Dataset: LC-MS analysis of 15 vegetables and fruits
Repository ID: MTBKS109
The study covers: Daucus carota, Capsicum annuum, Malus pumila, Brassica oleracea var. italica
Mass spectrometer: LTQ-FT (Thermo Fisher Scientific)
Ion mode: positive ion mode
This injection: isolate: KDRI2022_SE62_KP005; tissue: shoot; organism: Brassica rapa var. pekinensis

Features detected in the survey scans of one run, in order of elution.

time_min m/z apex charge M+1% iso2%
61.17 762.333 6.4e4 1 52 -
61.53 715.259 1.6e5 1 39 11
61.88 525.268 3.3e5 1 31 7
64.20 316.284 3.2e5 1 19 2
64.96 316.284 9.9e5 1 21 -
65.50 666.368 1.0e5 1 34 8
65.50 649.342 7.3e4 1 36 8
65.93 293.211 1.0e5 1 20 -
66.07 729.275 1.1e5 1 49 13
67.19 318.300 2.1e5 1 16 -
68.05 550.313 7.6e4 1 27 -
68.58 490.292 1.3e5 1 23 -
69.72 490.292 8.0e4 1 28 -
70.69 228.195 1.3e5 1 15 -
71.76 485.286 6.3e4 1 25 -
72.03 677.373 4.8e5 1 35 10
72.03 694.399 4.6e5 1 37 10
72.03 659.363 2.2e5 1 36 8
72.03 353.268 2.0e5 1 24 3
72.03 715.329 1.5e5 1 37 14
72.03 699.355 1.3e5 1 35 9
72.03 497.310 1.3e5 1 28 -
72.03 515.321 7.3e4 1 32 -
72.75 387.180 6.5e5 1 24 4
72.75 790.378 5.4e5 1 49 14
72.75 404.206 5.3e5 1 24 -
72.75 425.135 2.4e5 1 25 7
72.80 811.307 3.6e5 1 48 21
72.80 418.222 1.1e5 1 26 5
72.80 432.238 7.9e4 1 25 -
72.84 249.206 2.7e5 1 15 -
72.88 271.188 7.7e4 1 17 -
73.20 504.315 6.8e4 - - -
73.34 694.399 1.8e5 - - -
73.34 353.268 7.8e4 - - -
73.38 677.373 1.4e5 1 32 -
73.38 715.328 1.3e5 - - -
73.38 699.353 1.3e5 - - -
73.52 747.086 1.3e5 - - -
73.52 612.644 1.2e5 - - -
73.52 671.965 1.1e5 - - -
73.52 613.688 8.4e4 - - -
73.52 962.242 7.8e4 - - -
73.52 610.567 7.7e4 - - -
73.52 595.058 6.4e4 - - -
73.58 253.085 2.0e7 1 19 2
73.58 505.163 1.9e6 1 33 7
73.58 650.176 2.7e5 2 87 -
73.58 750.201 1.4e5 - - -
73.58 674.479 8.6e4 - - -
73.58 615.790 7.0e4 - - -
73.65 673.220 1.9e5 - - -
73.65 776.211 1.1e5 2 94 -
73.65 959.683 7.7e4 - - -
73.65 524.137 7.0e4 - - -
73.89 364.321 2.0e5 1 25 -
73.89 277.179 1.2e5 - - -
73.97 476.276 1.2e7 1 27 5
73.97 951.545 1.7e6 1 50 16
73.97 335.258 5.2e5 1 23 -
74.03 568.304 1.0e5 - - -
75.23 476.276 9.7e6 1 26 5
75.23 951.546 1.1e6 1 54 16
75.23 335.258 1.0e5 1 21 -
75.48 452.276 9.2e4 1 25 -
76.36 480.308 7.1e4 1 23 -
76.51 518.323 1.6e7 1 29 6
76.51 1035.641 2.9e6 1 58 19
76.51 1062.603 7.1e4 2 92 -
76.51 803.942 6.2e4 2 59 -
76.60 556.280 1.2e5 1 28 14
76.60 540.306 6.3e4 1 25 -
76.60 545.284 6.2e4 2 50 -
76.77 715.275 1.1e5 1 43 -
76.90 452.277 1.8e5 1 23 -
77.17 468.308 6.3e4 1 22 -
77.81 556.279 1.2e5 - - -
77.88 518.323 1.4e7 1 29 5
77.88 1035.640 2.3e6 1 59 20
77.88 540.306 6.4e4 1 24 -
77.96 520.266 8.3e4 1 32 -
78.51 494.324 3.0e5 1 26 5
78.66 478.292 1.9e6 1 27 4
78.66 955.577 9.2e4 1 52 13
78.66 337.273 7.8e4 1 23 -
79.05 440.276 1.2e5 1 22 -
80.08 478.292 2.2e6 1 26 5
80.08 955.577 1.2e5 1 51 14
80.14 494.324 3.6e5 1 26 5
80.28 485.287 1.1e5 - - -
80.95 532.347 9.5e4 1 31 -
80.95 553.276 7.0e4 1 29 13
80.95 353.268 6.5e4 1 26 -
81.48 546.320 2.2e5 1 29 7
82.24 520.339 1.7e6 1 29 5
82.43 454.292 1.4e5 1 24 -
83.10 482.323 1.6e5 1 27 5
83.41 405.203 1.4e5 1 22 -
83.48 504.308 2.5e5 1 29 4
83.81 341.250 8.3e4 1 24 -
83.81 277.216 7.7e4 1 17 -
83.97 520.339 2.3e6 1 30 6
83.97 1039.673 1.0e5 1 53 19
84.09 973.625 1.7e5 1 51 18
84.23 454.292 7.3e6 1 24 4
84.23 907.577 8.3e5 1 48 13
84.23 313.273 8.9e4 1 21 -
84.33 1048.574 2.0e5 1 54 19
84.39 423.274 1.1e5 1 26 -
84.48 595.287 6.1e5 1 31 7
84.48 577.277 1.3e5 1 27 7
84.57 612.314 6.2e4 1 29 -
85.01 480.308 1.8e5 1 24 5
85.65 423.274 1.3e5 - - -
85.81 534.318 3.2e5 1 29 6
85.81 550.314 7.2e4 1 30 -
86.42 480.308 4.0e6 1 27 5
86.42 959.609 3.8e5 1 50 15
86.89 595.287 1.2e5 1 30 8
87.19 293.211 1.1e5 1 20 -
87.65 325.237 9.6e4 1 19 -
87.99 496.339 1.6e5 1 24 5
88.17 577.277 6.6e4 1 32 6
88.88 546.355 2.2e5 1 31 6
90.19 468.308 6.3e4 1 24 -
90.64 534.295 1.3e5 - - -
90.85 496.339 5.8e6 1 28 5
90.85 991.671 1.5e6 1 53 17
90.93 808.624 7.8e4 1 53 -
91.31 1017.689 1.2e5 1 55 15
91.31 282.279 8.2e4 1 17 -
91.41 437.374 7.1e4 1 22 -
91.57 522.355 6.3e5 1 30 5
92.15 282.279 7.1e4 1 18 -
92.59 353.268 7.5e4 1 22 -
92.76 322.274 1.1e5 1 22 -
94.80 560.311 1.4e5 1 28 12
95.06 1043.704 3.4e5 1 62 20
95.14 522.355 2.7e6 1 29 6
95.23 353.268 5.8e5 1 25 3
95.23 647.543 2.2e5 1 49 16
95.23 335.258 1.0e5 1 19 -
95.23 834.640 9.8e4 1 57 18
95.23 661.521 7.8e4 1 48 -
95.96 647.415 1.2e5 1 42 -
95.96 664.443 9.7e4 1 43 9
95.96 685.372 6.6e4 1 39 13
96.43 353.268 2.1e5 1 24 3
96.43 647.543 1.6e5 1 49 14
97.43 685.204 6.2e4 - - -
97.82 403.232 6.3e5 1 22 4
97.82 329.159 1.3e5 1 17 -
97.82 441.188 1.3e5 1 23 9
97.82 425.214 1.2e5 1 20 -
97.82 487.301 9.2e4 1 25 -
97.82 361.222 8.3e4 1 21 -
98.05 327.271 1.8e5 1 22 -
99.39 615.405 6.5e4 1 57 -
99.62 482.324 1.4e5 1 27 4
99.79 282.279 1.1e5 1 18 -
100.30 328.285 1.3e5 1 22 -
100.44 631.114 6.6e4 1 53 48
100.50 610.185 6.9e5 1 56 42
100.50 666.603 4.4e5 1 55 20
100.50 643.587 2.9e5 1 53 17
100.50 937.863 1.6e5 1 82 39
100.50 624.200 1.5e5 1 59 42
100.50 885.792 1.3e5 - - -
100.50 639.556 1.2e5 - - -
100.50 684.203 1.0e5 - - -
100.50 640.562 8.6e4 1 57 27
100.50 951.843 7.9e4 1 66 65
100.50 653.579 7.7e4 1 53 -
100.55 609.271 1.6e5 1 41 -
100.95 648.448 8.4e4 - - -
100.95 631.421 6.3e4 - - -
101.01 336.326 7.7e4 1 26 -
101.33 280.263 2.2e5 1 18 -
101.33 592.548 1.4e5 1 53 -
101.40 398.233 7.7e4 1 31 -
101.78 336.326 3.6e5 1 24 -
102.61 607.255 2.0e5 1 35 -
102.81 352.321 2.3e5 1 24 -
102.81 653.574 1.1e5 1 55 21
103.23 924.273 7.9e4 1 93 82
103.23 938.288 6.6e4 1 86 81
103.37 617.420 4.1e5 1 40 11
103.37 599.410 3.8e5 - - -
103.37 616.411 1.4e5 - - -
103.37 615.405 6.9e4 - - -
103.72 600.416 3.4e5 1 43 -
104.56 256.264 6.8e4 1 13 -
104.79 871.182 2.0e5 1 84 80
104.84 815.218 1.1e5 1 76 63
104.88 850.253 1.9e6 1 81 71
104.88 864.269 9.9e5 1 82 70
104.88 878.285 1.2e5 1 80 68
104.97 282.279 2.4e5 1 17 -
